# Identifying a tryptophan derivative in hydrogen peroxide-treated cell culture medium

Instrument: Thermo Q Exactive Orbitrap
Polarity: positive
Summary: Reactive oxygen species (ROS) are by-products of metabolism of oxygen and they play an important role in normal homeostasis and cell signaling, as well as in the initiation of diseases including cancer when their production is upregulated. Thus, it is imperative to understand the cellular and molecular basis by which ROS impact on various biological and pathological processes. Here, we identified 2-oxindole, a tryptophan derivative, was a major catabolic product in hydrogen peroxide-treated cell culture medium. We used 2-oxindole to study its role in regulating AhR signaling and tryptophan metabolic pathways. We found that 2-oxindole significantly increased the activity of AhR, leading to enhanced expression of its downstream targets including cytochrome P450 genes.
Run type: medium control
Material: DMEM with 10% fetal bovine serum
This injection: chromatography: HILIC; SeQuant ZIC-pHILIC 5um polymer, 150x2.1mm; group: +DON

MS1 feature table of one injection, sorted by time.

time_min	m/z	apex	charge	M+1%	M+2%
10.85	118.0663	3.2e4	-	-	-
10.85	111.0685	3.1e4	-	-	-
10.85	210.9972	2.9e4	-	-	-
10.85	194.1169	2.5e4	-	-	-
10.85	74.1086	2.1e4	-	-	-
10.87	157.0735	2.1e5	-	-	-
10.87	117.0760	1.4e5	-	-	-
10.87	260.0729	1.4e5	-	-	-
10.87	203.1043	4.7e4	-	-	-
10.87	200.1832	2.5e4	-	-	-
10.87	492.1348	2.4e4	-	-	-
10.89	95.0608	2.5e5	1	10	-
10.89	238.0912	1.9e5	1	10	-
10.89	307.0253	1.3e5	-	-	-
10.89	102.0716	1.0e5	-	-	-
10.89	100.0559	8.6e4	-	-	-
10.89	214.0983	6.8e4	-	-	-
10.89	117.0823	6.4e4	-	-	-
10.89	160.0965	3.7e4	-	-	-
10.89	270.1172	2.8e4	-	-	-
10.89	100.0397	2.8e4	-	-	-
10.89	200.0400	2.8e4	-	-	-
10.89	117.0664	2.3e4	-	-	-
10.89	94.1119	2.3e4	-	-	-
10.92	290.0834	1.3e5	-	-	-
10.92	219.0257	1.2e5	-	-	-
10.92	230.0948	1.1e5	-	-	-
10.92	167.0918	1.1e5	-	-	-
10.92	72.0814	1.1e5	-	-	-
10.92	272.1086	8.9e4	-	-	-
10.92	93.0452	8.5e4	-	-	-
10.92	399.0799	7.8e4	1	19	-
10.92	290.0747	6.2e4	-	-	-
10.92	194.1017	6.1e4	-	-	-
10.92	294.0905	4.0e4	-	-	-
10.92	160.1804	4.0e4	-	-	-
10.92	263.0604	4.0e4	-	-	-
10.92	166.0941	3.9e4	-	-	-
10.92	274.1244	3.1e4	-	-	-
10.92	405.0967	2.7e4	-	-	-
